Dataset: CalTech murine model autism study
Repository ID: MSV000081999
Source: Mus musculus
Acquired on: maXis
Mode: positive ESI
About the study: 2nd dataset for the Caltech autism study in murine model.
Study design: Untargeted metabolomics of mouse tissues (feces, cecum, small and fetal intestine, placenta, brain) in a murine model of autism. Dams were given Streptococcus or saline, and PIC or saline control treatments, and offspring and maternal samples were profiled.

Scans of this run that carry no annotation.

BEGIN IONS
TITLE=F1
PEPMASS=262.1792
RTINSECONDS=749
262.1816 100
235.1810 6
189.0973 6
161.0922 6
149.1341 6
132.0568 9
END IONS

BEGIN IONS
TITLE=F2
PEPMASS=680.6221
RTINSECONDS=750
680.6175 100
678.5886 14
678.4619 9
677.5839 16
677.4059 36
664.6343 7
664.4572 7
663.6127 13
663.4489 9
662.6084 24
662.5220 7
644.5945 23
551.3456 8
358.2838 16
357.2762 11
327.0745 7
299.2761 8
298.2758 15
280.2620 52
268.1062 8
262.2525 39
233.1692 8
211.2056 7
134.1097 7
133.1009 8
121.0990 15
117.0885 10
83.0870 6
END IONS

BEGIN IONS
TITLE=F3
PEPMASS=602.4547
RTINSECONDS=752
602.4576 100
599.4346 3
586.4607 4
531.3784 4
516.3550 6
474.2986 6
446.2688 4
432.2454 4
376.1914 9
374.2180 3
349.1635 4
348.1614 12
334.2354 4
334.1499 6
323.1467 5
322.1422 10
321.1315 4
320.1261 3
277.2100 3
253.2129 7
205.1031 3
204.0980 6
188.1089 6
187.0966 4
174.0937 4
140.0696 3
131.0857 4
123.1174 3
END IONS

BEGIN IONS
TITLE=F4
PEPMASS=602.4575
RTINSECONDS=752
602.4548 100
600.5276 3
600.4498 5
587.4548 5
544.3913 4
516.3444 7
502.3310 4
474.2963 5
461.2848 3
460.2892 3
446.2676 7
432.2498 3
390.2043 3
376.1894 2
362.1760 3
349.1609 3
348.1609 10
334.2333 6
324.1149 4
323.2515 2
323.1513 3
321.1367 5
305.2504 3
204.1017 11
187.0748 2
175.1098 3
135.0795 3
87.0451 3
END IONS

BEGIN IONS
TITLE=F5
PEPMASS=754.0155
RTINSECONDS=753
754.0146 100
752.0344 25
751.5503 35
750.4989 12
736.6006 11
736.5685 12
733.4884 15
611.5116 37
475.2947 12
435.7626 12
435.2968 18
434.3031 12
429.2822 13
362.2615 12
361.2729 17
353.8970 14
314.8936 11
299.2100 12
291.2128 12
275.2256 12
258.1646 14
184.0719 92
166.1265 14
145.0826 11
115.0777 14
99.0793 14
87.0425 74
81.0308 19
END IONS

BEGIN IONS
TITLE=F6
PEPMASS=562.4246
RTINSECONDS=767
562.4258 100
559.3828 2
547.3980 3
546.4034 4
476.3168 3
462.2996 3
448.2882 2
434.2726 4
421.2578 2
420.2542 4
407.2416 2
406.2377 5
393.2246 2
392.2233 6
378.2067 8
364.1907 6
350.1761 6
336.1575 3
323.1441 2
322.1456 5
309.1341 3
308.1270 23
296.1210 3
295.1164 9
294.1115 13
293.1062 2
280.0957 3
278.1147 3
END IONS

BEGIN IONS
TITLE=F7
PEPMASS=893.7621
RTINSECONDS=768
431.3719 4
430.3755 26
429.3727 100
165.0913 23
END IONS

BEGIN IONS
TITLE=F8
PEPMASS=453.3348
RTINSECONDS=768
453.3310 100
451.5011 4
451.4136 6
451.3559 18
451.2706 8
450.4338 5
450.2774 4
430.7378 4
408.2220 6
407.3376 6
393.3288 6
306.0656 5
227.1050 9
205.0453 6
199.0735 4
197.0498 5
188.0382 7
187.0724 12
187.0355 71
183.0419 4
169.0806 4
167.1229 4
166.0763 4
138.1252 4
116.9742 7
97.0618 4
89.0580 4
85.1040 4
END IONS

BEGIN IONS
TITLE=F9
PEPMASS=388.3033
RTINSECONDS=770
388.3034 6
386.2867 4
386.1816 9
371.1700 4
369.1781 5
342.1970 10
341.1933 4
327.1726 4
323.2297 6
320.2898 6
139.1486 4
138.0569 7
137.0580 12
125.0969 6
123.0460 6
107.0652 7
106.0646 100
84.0517 5
END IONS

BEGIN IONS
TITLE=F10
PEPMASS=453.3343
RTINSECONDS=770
453.3309 100
451.1897 4
450.2964 6
345.2632 4
341.1284 4
295.1106 4
229.2392 5
211.2420 4
205.0339 4
188.0346 11
187.0347 84
183.0396 4
181.0863 4
177.1147 5
159.1125 4
157.1227 6
156.0777 5
151.8570 5
151.1529 5
117.0900 7
107.0865 4
95.0840 5
END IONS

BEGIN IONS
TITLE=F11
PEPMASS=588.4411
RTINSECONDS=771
588.4405 100
586.5280 5
575.5062 4
575.4207 3
574.4294 5
573.4028 3
572.4185 4
571.5010 3
557.4155 3
544.3810 3
539.5002 2
531.3644 3
530.3605 5
463.3034 3
448.3098 3
406.2357 7
392.2218 6
364.1890 4
350.1704 7
322.1789 3
308.1262 15
296.1154 4
295.1166 4
294.1093 8
292.1358 5
282.1149 3
278.1188 4
174.0940 4
END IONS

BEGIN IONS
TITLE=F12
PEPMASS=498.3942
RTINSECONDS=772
217.1410 7
216.1374 100
202.1182 9
201.1147 53
174.0924 4
173.0823 15
172.0756 8
END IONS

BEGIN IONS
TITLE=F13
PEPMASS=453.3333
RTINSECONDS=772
453.3323 100
451.2302 6
450.3530 4
450.3261 5
339.3690 4
312.2961 4
252.1379 4
239.1852 4
221.0760 4
205.0983 4
205.0421 4
190.0859 11
188.0359 5
187.0354 91
186.9952 7
183.2158 4
137.0543 4
91.0376 5
83.0780 5
77.0448 6
END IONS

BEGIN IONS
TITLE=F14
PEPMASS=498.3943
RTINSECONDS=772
498.3903 14
454.3293 5
432.3541 8
431.3488 15
217.1434 16
216.1370 100
202.1182 12
201.1146 52
188.1070 9
187.0364 8
172.0748 16
END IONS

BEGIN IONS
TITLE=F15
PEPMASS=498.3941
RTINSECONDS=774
496.3770 17
495.5840 13
495.3900 17
482.3710 15
479.4852 22
463.4476 15
455.3132 15
454.3350 37
451.1646 14
432.3477 31
431.3514 100
394.3083 12
375.2865 13
217.1466 23
216.1405 28
207.1479 11
207.1005 22
201.1140 53
188.0466 27
187.0994 11
187.0325 26
181.0797 31
177.0897 17
165.0889 14
165.0540 22
151.0760 18
97.0616 16
82.0678 14
END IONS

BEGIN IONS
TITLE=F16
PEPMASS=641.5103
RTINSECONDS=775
641.5126 63
625.5063 8
624.5021 22
623.4944 42
537.4699 13
536.4691 26
400.2831 6
399.2815 28
382.2736 7
381.2776 22
330.2596 11
312.2500 18
308.2670 4
296.2474 5
295.2460 13
294.2419 100
267.2490 6
266.2461 33
254.2516 5
238.2538 4
238.2204 5
237.2206 48
163.0742 14
146.0656 4
145.0614 32
123.1159 4
106.0492 31
99.0559 4
END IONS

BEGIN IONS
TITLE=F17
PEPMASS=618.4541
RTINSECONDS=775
618.4538 100
616.4723 90
615.5445 19
615.4566 20
605.4717 23
604.4716 56
602.4541 26
601.4417 54
600.4413 82
586.4238 23
585.4192 24
571.4052 13
388.1944 11
374.1712 11
360.1585 17
348.1499 11
346.1802 13
339.2892 18
335.1495 22
334.1447 19
322.1400 14
320.1230 12
319.1186 11
308.1292 16
266.1500 11
202.1233 15
188.1052 26
187.0986 13
END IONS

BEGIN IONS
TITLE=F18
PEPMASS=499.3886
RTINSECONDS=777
455.3385 11
433.3545 5
432.3544 26
431.3521 100
413.3390 6
361.2686 4
305.2054 5
207.1022 8
193.0852 9
187.0371 5
179.0714 4
167.0687 24
165.0542 5
151.0758 6
137.0598 4
85.1033 4
END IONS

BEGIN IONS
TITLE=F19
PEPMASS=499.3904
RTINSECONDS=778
455.3336 4
432.3498 17
431.3506 100
235.1310 5
189.0917 6
167.0701 17
165.0548 4
151.0756 6
END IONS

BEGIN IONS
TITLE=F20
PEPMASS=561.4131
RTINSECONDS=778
559.3813 5
178.0572 11
177.0538 100
145.0278 15
END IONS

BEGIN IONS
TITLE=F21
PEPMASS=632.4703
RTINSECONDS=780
632.4659 100
630.4771 9
629.5560 6
629.5051 7
629.4694 5
629.3369 5
616.4675 12
614.5173 5
606.4756 4
605.4708 4
604.4722 10
590.4665 4
429.3704 9
324.1524 4
313.2732 4
310.1363 4
307.2585 5
301.0810 4
295.1341 4
294.1140 5
224.1226 5
202.1195 4
176.0713 12
165.0898 12
149.1335 4
149.0982 16
111.0794 4
109.0977 4
END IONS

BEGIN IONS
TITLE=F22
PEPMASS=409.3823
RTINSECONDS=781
409.3765 100
407.2049 9
373.2749 12
327.3013 10
324.1617 12
315.1759 11
312.0923 10
243.2134 11
237.1075 17
201.1630 21
193.1945 11
191.1785 12
183.0980 9
163.1460 10
161.1354 18
150.1371 9
149.1308 11
147.1175 9
141.0743 9
135.1156 15
133.0974 14
119.0859 16
109.1021 18
107.0840 24
95.0866 10
93.0702 10
91.0532 10
83.0849 11
END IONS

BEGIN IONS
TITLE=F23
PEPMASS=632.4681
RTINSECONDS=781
632.4720 100
630.4852 7
629.4996 4
617.4773 4
616.4636 6
605.4861 14
604.4681 40
589.4470 4
588.4508 4
585.4077 5
430.3787 5
429.3706 7
414.3766 6
366.2061 5
364.1974 6
355.2089 6
351.1771 4
350.1383 5
339.1710 4
338.1656 7
266.0814 4
247.1756 6
219.1398 4
189.1265 8
176.0707 9
174.0887 4
165.0921 15
149.0955 38
END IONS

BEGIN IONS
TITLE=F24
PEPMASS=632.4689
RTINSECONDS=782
632.4712 100
630.5207 6
629.5004 8
618.4674 4
616.4748 10
613.4866 3
605.4728 7
604.4686 25
589.4380 4
430.3815 8
366.2073 3
349.1677 3
348.2606 3
338.1765 4
305.2444 4
289.2199 3
277.2119 3
223.1515 3
218.1489 3
190.0858 3
189.1273 8
177.0898 4
176.0705 4
174.0907 5
166.0952 3
165.0897 9
150.1046 4
149.0954 22
END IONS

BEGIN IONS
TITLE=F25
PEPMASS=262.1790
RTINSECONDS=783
262.1812 100
240.8823 8
231.1443 6
224.1141 13
217.0010 13
205.1234 8
201.0145 14
175.1229 13
173.1324 11
171.0697 12
165.0884 8
139.0741 13
133.0678 13
119.0503 7
END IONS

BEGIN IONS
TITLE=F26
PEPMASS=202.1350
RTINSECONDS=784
202.1331 33
190.9522 8
179.9703 12
177.9758 13
159.9716 8
120.0578 100
END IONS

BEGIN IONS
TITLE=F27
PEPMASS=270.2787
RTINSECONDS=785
270.2781 100
251.2157 4
226.2587 4
205.1381 6
189.1157 8
153.0901 6
123.0803 6
END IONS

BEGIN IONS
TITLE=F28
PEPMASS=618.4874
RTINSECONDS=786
618.4874 100
616.6619 4
616.5378 11
616.4628 6
616.4133 4
615.5707 4
615.4539 7
615.4296 6
604.4624 13
604.4222 4
603.4532 7
602.4618 12
600.4396 4
586.4144 4
574.4323 8
539.9900 4
336.1628 4
324.1535 4
320.1240 5
308.1243 7
307.1600 4
292.1350 4
254.0766 4
217.1415 9
203.0963 5
202.1253 17
188.1033 4
177.1632 3
END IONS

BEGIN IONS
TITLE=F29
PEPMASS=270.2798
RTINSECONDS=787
270.2780 100
246.0543 5
242.2458 4
231.0528 5
230.1509 3
227.2561 6
226.2540 8
223.2008 6
213.1402 7
197.1337 5
147.0804 5
144.1496 4
99.0786 7
81.0699 6
END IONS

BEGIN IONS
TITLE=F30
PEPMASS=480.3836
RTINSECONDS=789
480.3836 27
219.1554 16
218.1529 100
202.1226 8
END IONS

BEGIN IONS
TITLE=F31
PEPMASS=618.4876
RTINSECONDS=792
618.4877 100
616.5374 2
616.4752 5
616.4176 2
615.4857 2
604.4678 4
603.4537 4
602.4575 10
600.4495 3
599.5007 1
588.4392 1
574.4221 3
571.5113 2
558.4299 2
352.1941 3
337.2875 3
337.1632 2
336.1600 2
335.1611 2
324.1575 2
322.1388 1
310.1410 1
308.1208 2
292.1201 1
280.0985 2
202.1231 9
174.1002 2
87.0421 2
END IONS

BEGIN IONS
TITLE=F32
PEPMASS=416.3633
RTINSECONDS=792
416.3636 100
414.3690 4
414.3094 3
373.3112 3
286.1311 3
281.0328 3
222.1144 3
213.1674 2
205.1221 2
192.1159 2
191.1089 12
177.0887 5
175.1131 3
152.0818 16
151.0748 56
150.0873 3
150.0665 19
123.0809 4
95.0880 3
END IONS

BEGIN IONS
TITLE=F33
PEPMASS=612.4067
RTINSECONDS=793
612.4037 100
610.3447 10
609.4842 22
609.3349 15
609.1653 6
602.4706 5
585.4057 12
584.4100 25
569.3707 5
350.1814 4
336.1754 4
311.2980 5
305.1259 5
278.1015 4
258.1588 5
251.2379 4
204.0991 9
202.1297 5
190.0864 4
189.1593 6
188.0734 10
176.1073 4
176.0693 26
175.1157 4
151.0742 6
135.1182 4
135.0828 6
97.1002 4
END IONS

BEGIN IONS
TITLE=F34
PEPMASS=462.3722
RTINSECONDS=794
462.3722 100
460.3555 3
431.3484 4
430.3479 4
351.2041 10
350.1884 5
274.1584 3
267.1546 9
266.1539 37
264.1360 24
252.1374 10
252.0846 4
251.1299 68
251.0804 24
250.1196 8
224.1373 3
223.1358 17
168.8619 3
END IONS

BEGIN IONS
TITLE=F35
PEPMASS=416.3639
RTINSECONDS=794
416.3653 100
373.3082 3
205.1205 3
192.1161 3
191.1074 18
177.0901 4
164.0845 4
153.0813 3
152.0800 5
151.0737 60
150.0664 12
END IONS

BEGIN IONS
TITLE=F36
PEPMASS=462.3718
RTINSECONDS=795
462.3745 100
459.3377 5
430.3438 6
352.2088 7
351.2062 13
350.2030 7
267.1555 9
266.1548 50
266.1002 4
265.1393 5
264.1385 18
253.1365 4
252.1332 17
252.0830 11
251.1298 86
251.0800 27
238.1214 4
224.1380 5
223.1357 27
223.0881 11
137.0964 4
END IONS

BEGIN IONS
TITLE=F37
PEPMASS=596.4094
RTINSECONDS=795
596.4089 100
594.5824 5
594.4780 3
593.5970 4
593.4811 8
513.3140 12
512.3134 33
458.2678 4
445.2614 4
444.2493 8
390.2054 7
378.2036 7
377.1987 5
376.1950 3
349.1629 4
348.1623 14
334.1426 13
324.1512 5
323.1501 22
322.1385 8
310.3083 5
205.1043 11
204.1015 62
191.1058 4
188.0722 4
174.0930 7
173.0849 3
135.0814 3
END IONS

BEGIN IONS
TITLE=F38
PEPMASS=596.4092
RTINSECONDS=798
596.4102 100
593.4852 6
513.3179 14
512.3154 28
445.2572 5
444.2514 3
390.2085 3
378.2067 5
377.1942 3
376.1903 5
348.1608 15
334.1422 8
324.1526 5
323.1510 27
322.1427 9
205.1042 9
204.1014 74
188.1060 4
187.0978 3
173.0842 3
END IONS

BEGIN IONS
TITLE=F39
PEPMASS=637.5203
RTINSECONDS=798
637.5225 100
635.5062 40
635.4586 21
634.4908 33
617.5447 36
616.4852 21
604.9919 19
588.4975 24
357.2872 28
356.2688 25
355.2623 89
354.2649 20
339.2857 27
337.2519 21
233.1396 26
232.1330 92
213.1633 33
173.1326 21
167.1056 19
163.1488 31
147.1175 37
145.1023 34
135.1149 23
133.1026 21
131.0825 23
119.0844 42
101.0606 24
81.0679 19
END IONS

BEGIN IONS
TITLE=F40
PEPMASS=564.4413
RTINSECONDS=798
564.4415 100
562.4913 5
562.4427 3
561.5511 3
561.5170 3
561.3236 10
549.4041 4
548.4148 12
546.5137 3
545.4919 3
544.5154 7
521.3812 3
520.3757 3
504.3766 6
338.1774 4
327.3332 3
310.3127 7
283.2893 5
282.2780 17
281.2883 4
265.2746 6
264.2679 19
217.1433 5
203.1812 4
203.1251 5
202.1228 6
193.1612 3
188.1071 5
END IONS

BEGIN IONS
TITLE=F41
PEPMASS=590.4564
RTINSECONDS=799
590.4566 100
588.5211 3
588.4797 2
587.5595 2
587.5131 2
587.3888 2
576.4347 5
575.4316 8
574.4273 27
572.5127 3
562.4266 2
561.4136 2
547.3995 3
546.3913 6
530.3880 2
327.3361 2
322.1391 3
311.3062 2
310.3108 4
308.1279 2
294.1104 2
292.2667 3
217.1468 2
203.1273 2
202.1225 19
195.0626 3
188.1040 4
174.0898 4
END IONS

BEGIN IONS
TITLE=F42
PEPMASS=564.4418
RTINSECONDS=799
564.4410 100
562.4780 4
562.4423 5
561.3145 6
549.4149 15
548.4107 20
546.5110 5
545.5099 11
544.5078 28
535.4015 4
527.5042 4
526.4953 8
520.3817 5
327.3371 6
311.3143 4
310.3069 24
309.3228 4
299.3036 4
283.2805 6
282.2788 29
281.2957 5
265.2709 13
264.2675 68
252.2674 5
217.1494 3
216.1377 7
202.1224 24
188.1061 8
END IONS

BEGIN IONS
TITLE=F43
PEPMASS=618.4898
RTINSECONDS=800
618.4855 100
616.5631 3
616.4721 49
615.5722 10
615.4891 5
604.4847 3
602.4460 12
601.4533 5
600.4403 7
574.4263 6
571.5033 3
544.3820 3
474.3050 3
362.1742 6
352.1765 4
338.1730 3
337.1658 11
336.1603 8
324.1599 6
320.1295 3
308.1259 6
307.2622 5
292.1357 3
266.1506 3
204.1012 6
202.1212 9
174.0943 3
149.0966 4
END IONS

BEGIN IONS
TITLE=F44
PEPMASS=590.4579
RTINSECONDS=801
590.4563 100
588.5550 7
588.4029 2
587.5502 10
587.4594 2
576.4291 5
575.4269 15
574.4255 37
562.4199 2
561.4227 2
548.4090 3
547.3962 3
546.3966 7
530.4014 2
476.3055 2
378.2134 2
334.2484 3
310.3112 13
308.1259 7
295.1177 4
292.2678 2
281.1428 2
216.1382 3
203.1209 3
202.1219 13
189.1123 2
188.1061 3
174.0890 2
END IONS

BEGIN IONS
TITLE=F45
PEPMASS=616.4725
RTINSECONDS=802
616.4719 100
614.4245 4
613.5082 7
604.4691 5
602.4541 10
601.4561 3
586.4259 3
586.4008 3
576.4369 4
530.3667 3
530.3509 3
516.3493 4
488.3088 3
474.3029 5
460.2858 4
446.2643 3
390.2018 4
362.1751 11
352.1978 4
348.1577 3
338.1685 3
337.1637 4
336.1589 3
292.1340 3
204.1000 3
202.1208 5
188.1025 3
149.0993 3
END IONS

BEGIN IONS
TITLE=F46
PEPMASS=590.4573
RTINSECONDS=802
590.4589 100
588.5491 10
588.5095 5
587.5483 23
587.4183 4
575.4280 17
574.4218 25
571.5129 3
548.4086 3
547.3928 5
546.3943 5
448.2909 5
348.2519 4
336.1562 3
327.3325 7
311.3141 6
310.3117 26
308.1299 3
295.1177 5
279.2399 4
267.1253 3
217.1417 6
216.1378 5
202.1259 5
201.1192 3
195.0639 3
187.0952 3
173.0795 3
END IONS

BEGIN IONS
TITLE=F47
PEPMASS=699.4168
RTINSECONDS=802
699.4142 100
697.4808 12
697.4066 6
697.2046 5
696.6902 4
696.6332 6
696.4926 9
619.4614 6
610.0554 4
599.5120 6
575.4976 5
561.4980 5
499.3293 6
419.2303 5
418.7998 5
391.8999 4
339.2895 14
264.2722 5
233.1769 5
228.8077 4
216.0525 5
184.0704 16
175.1346 4
173.0968 5
157.1247 6
132.0729 4
123.1183 4
81.0680 9
END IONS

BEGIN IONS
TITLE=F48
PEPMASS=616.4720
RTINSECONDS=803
616.4736 100
613.4996 4
603.4492 3
602.4434 3
601.4520 3
587.4332 2
586.4280 6
574.4301 2
544.3741 3
530.3580 5
488.3202 4
460.2819 2
446.2701 4
419.2421 2
418.2252 2
405.2395 3
362.1802 9
352.1918 4
348.1578 5
337.1651 11
335.1508 3
204.1011 7
189.1260 4
188.1083 2
187.0987 2
186.0927 3
174.0930 4
149.0954 11
END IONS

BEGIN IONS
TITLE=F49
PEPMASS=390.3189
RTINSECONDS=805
388.2918 5
388.2239 5
377.1303 6
372.1148 6
365.9244 5
353.2151 9
350.2350 11
329.1418 8
327.2676 5
314.2859 6
265.1386 5
228.0037 5
159.1062 5
155.0798 7
151.1043 5
149.0233 9
137.0572 4
127.0734 5
125.0565 6
106.0653 100
106.0403 10
85.1011 5
END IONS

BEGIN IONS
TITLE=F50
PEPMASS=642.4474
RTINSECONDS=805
642.4553 100
640.4835 5
640.4126 17
639.5300 6
627.4514 5
626.4550 18
625.4424 46
624.4386 93
535.2944 7
465.2303 7
404.2270 12
390.2025 6
377.1841 5
376.1927 8
364.1857 11
357.2828 12
351.1792 6
248.1264 46
233.1409 9
232.1321 5
220.1354 7
215.1310 6
206.0861 8
204.1028 11
202.1226 6
187.1065 5
175.1109 5
133.0898 6
END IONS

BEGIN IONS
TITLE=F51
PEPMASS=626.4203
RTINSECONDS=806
626.4167 100
623.4964 4
623.4649 3
623.3203 3
623.0262 4
600.4434 4
599.4302 9
598.4162 31
362.1778 3
349.1353 3
348.2552 3
347.2621 5
338.1902 3
207.1674 3
203.1234 4
193.0856 4
191.1689 3
191.0935 3
190.0863 6
189.1278 4
188.0797 3
187.1150 10
174.0936 3
165.0922 5
157.1257 3
149.0941 12
111.1178 4
109.1017 5
END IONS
